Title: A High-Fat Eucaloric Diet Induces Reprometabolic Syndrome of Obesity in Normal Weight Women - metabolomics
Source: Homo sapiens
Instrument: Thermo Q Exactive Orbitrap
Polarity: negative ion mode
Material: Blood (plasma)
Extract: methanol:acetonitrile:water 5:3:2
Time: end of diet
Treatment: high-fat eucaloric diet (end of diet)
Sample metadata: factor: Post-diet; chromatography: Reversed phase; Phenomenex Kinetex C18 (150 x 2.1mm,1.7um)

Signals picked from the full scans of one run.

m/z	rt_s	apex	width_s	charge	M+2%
115.002	5	1.1e4	4	-	-
125.071	6	1.2e4	25	-	-
118.926	9	2.2e5	2	-	-
131.035	9	1.4e4	9	-	-
115.002	9	1.5e4	8	-	-
173.081	11	1.2e4	22	-	-
75.018	15	1.1e4	9	-	-
118.926	15	2.4e5	6	-	-
76.969	15	2.2e5	22	-	-
115.002	15	1.6e4	4	-	-
258.923	15	1.3e4	12	-	-
83.026	15	1.2e4	8	-	-
158.126	16	1.2e4	26	-	-
198.901	16	1.2e4	16	-	-
118.926	16	2.3e5	4	-	-
131.035	16	1.4e4	2	-	-
233.978	20	1.2e4	13	-	-
105.029	20	1.2e4	22	-	-
198.931	20	1.1e4	10	-	-
131.035	21	1.2e4	6	-	-
115.002	22	1.2e4	5	-	-
117.931	23	1.4e4	8	-	-
145.051	24	1.7e4	5	-	-
94.982	26	2.7e4	5	-	-
83.026	26	1.5e4	4	-	-
465.971	28	2.7e5	1	-	-
365.988	28	1.1e5	1	-	-
380.999	28	3.5e5	2	-	-
230.982	28	1.5e5	2	-	-
317.991	28	1.3e5	2	-	-
188.947	28	7.7e4	2	-	-
299.008	29	3.9e5	2	-	-
303.003	29	3.9e5	2	-	-
692.017	29	3.7e5	1	-	-
259.013	29	2.3e5	2	-	-
391.009	29	2.0e5	2	-	-
161.960	29	1.5e5	2	-	-
522.007	29	1.1e5	1	2	-
445.969	29	1.0e5	2	-	-
87.001	29	9.0e4	2	-	-
420.010	29	8.2e4	1	-	-
144.957	29	7.9e4	1	-	-
313.996	29	7.9e4	1	-	-
370.981	29	5.9e4	2	-	-
215.023	29	4.7e4	1	-	-
510.523	29	1.9e5	1	1	-
99.990	29	1.6e5	2	-	-
290.005	29	1.6e5	3	-	-
687.026	29	1.6e5	2	2	-
336.519	29	1.5e5	1	-	-
686.029	29	1.2e5	2	-	-
88.039	29	1.1e5	1	-	-
255.018	29	1.0e5	2	-	-
521.008	29	9.5e4	2	-	-
124.014	29	7.7e4	2	-	-
76.002	29	6.5e4	2	-	-
109.003	29	5.0e4	2	-	-
84.945	29	4.7e4	1	-	-
362.998	29	4.6e4	2	-	-
354.994	29	2.8e5	5	-	-
504.536	29	2.0e5	4	-	-
677.541	29	1.9e5	2	-	-
229.984	29	1.6e5	3	-	-
214.025	29	1.5e5	3	-	-
515.020	29	9.4e4	2	-	-
116.034	30	3.1e5	2	-	-
217.003	30	2.7e5	2	-	-
678.540	30	2.1e5	1	1	-
271.025	30	1.8e5	3	-	-
186.979	30	1.6e5	3	-	-
202.987	30	1.5e5	1	-	-
257.008	30	1.4e5	1	-	-
112.039	30	1.3e5	3	-	-
262.009	30	9.9e4	2	-	-
86.751	30	8.8e4	4	-	-
75.228	30	7.0e4	2	-	-
100.039	30	2.6e5	3	-	-
172.008	30	1.9e5	3	-	-
332.039	30	8.6e4	3	-	-
305.999	30	7.0e4	3	-	-
101.047	30	3.8e5	3	-	-
158.045	30	3.8e5	3	-	-
339.014	30	2.6e5	3	-	-
256.001	30	2.4e5	3	-	-
212.959	30	2.2e5	3	-	-
680.040	30	2.2e5	3	1	-
254.994	30	1.6e5	2	-	-
169.977	30	1.4e5	4	-	-
361.020	30	1.4e5	2	-	-
82.258	30	1.3e5	3	-	-
263.010	30	1.3e5	4	-	-
98.963	30	1.2e5	3	-	-
659.570	30	3.7e5	2	-	-
171.000	30	3.6e5	2	-	-
231.062	30	3.3e5	4	-	-
951.159	30	2.8e5	2	1	-
299.020	30	2.7e5	3	-	-
353.996	30	2.7e5	5	-	-
211.987	30	2.4e5	2	-	-
88.039	30	2.3e5	2	-	-
356.993	30	2.1e5	4	-	-
269.010	30	1.9e5	3	-	-
283.025	30	1.9e5	3	-	-
496.047	30	1.9e5	2	-	-
670.054	30	1.7e5	3	-	-
171.076	30	1.6e5	3	-	-
298.012	30	1.6e5	2	-	-
73.231	30	1.4e5	1	-	-
257.022	30	1.4e5	3	-	-
824.087	30	1.2e5	1	-	-
337.021	30	1.2e5	3	-	-
969.131	30	1.2e5	2	1	-
305.063	30	1.2e5	3	-	-
345.025	30	1.1e5	4	-	-
125.986	30	1.0e5	2	-	-
373.009	30	8.8e4	3	-	-
129.066	30	8.0e4	4	-	-
247.094	31	3.7e5	3	-	-
173.008	31	3.7e5	2	-	-
184.985	31	3.7e5	3	-	-
290.100	31	3.6e5	3	-	-
330.095	31	3.3e5	2	-	-
72.771	31	3.2e5	3	-	-
130.032	31	2.8e5	3	-	-
583.175	31	2.7e5	2	-	-
264.952	31	2.6e5	1	-	-
327.015	31	2.5e5	3	-	-
444.970	31	2.4e5	2	-	-
663.061	31	2.3e5	3	-	-
216.070	31	2.1e5	3	-	-
486.061	31	2.0e5	2	2	-
426.023	31	1.9e5	2	-	-
268.055	31	1.8e5	2	-	-
505.035	31	1.8e5	3	-	-
176.992	31	1.7e5	4	-	-
321.042	31	1.7e5	1	-	-
605.144	31	1.7e5	1	-	-
311.021	31	1.6e5	3	-	-
97.967	31	1.5e5	3	-	-
180.498	31	1.4e5	6	-	-
140.002	31	1.2e5	3	-	-
240.043	31	1.1e5	2	-	-
316.993	31	9.6e4	4	-	-
160.024	31	3.7e5	3	-	-
141.066	31	3.6e5	6	-	-
207.014	31	3.6e5	2	-	-
111.007	31	3.1e5	3	-	-
194.927	31	2.9e5	2	-	-
98.965	31	2.7e5	2	-	-
273.073	31	2.7e5	1	-	-
112.936	31	1.8e5	3	-	-
209.030	31	1.8e5	4	-	-
163.024	31	1.0e5	2	-	-
254.982	31	9.5e4	2	-	-
97.958	31	9.1e4	4	-	-
692.006	31	6.4e4	2	-	-
117.018	31	2.6e5	4	-	-
177.992	31	1.6e5	1	-	-
206.860	31	1.2e5	2	-	-
299.009	31	7.9e4	2	-	-
173.056	32	3.2e5	2	-	-
152.045	32	2.0e5	6	-	-
757.042	32	1.9e5	3	-	-
290.072	32	1.7e5	3	-	-
543.038	32	1.4e5	2	-	-
367.005	32	1.0e5	3	-	-
420.927	32	9.1e4	2	-	-
172.027	32	8.0e4	5	-	-
229.012	32	5.9e4	3	-	-
148.863	32	4.0e5	3	-	-
444.982	32	3.8e5	2	-	-
378.019	32	3.8e5	2	2	-
674.033	32	3.4e5	4	1	-
168.835	32	2.9e5	2	-	-
402.954	32	2.7e5	2	-	-
411.031	32	2.4e5	2	-	-
102.018	32	2.2e5	7	-	-
172.829	32	2.2e5	3	-	-
131.001	32	1.9e5	4	-	-
194.936	32	1.8e5	2	-	-
185.950	32	1.7e5	4	-	-
476.084	32	1.5e5	3	-	-
176.935	32	1.5e5	3	-	-
351.977	32	1.3e5	4	-	-
138.030	32	1.3e5	5	-	-
404.952	32	9.6e4	4	-	-
188.023	32	9.2e4	3	-	-
190.038	32	8.8e4	3	-	-
106.013	32	7.3e4	3	-	-
368.985	32	2.0e5	6	-	-
124.990	32	1.0e5	3	-	-
206.869	33	3.9e5	2	-	-
111.019	33	3.2e5	6	-	-
88.987	33	3.0e5	5	-	-
194.946	33	2.7e5	2	-	-
208.867	33	2.5e5	2	-	-
227.984	33	1.5e5	3	-	-
149.011	33	1.4e5	4	-	-
98.972	33	1.3e5	3	-	-
166.061	33	8.0e4	5	-	-
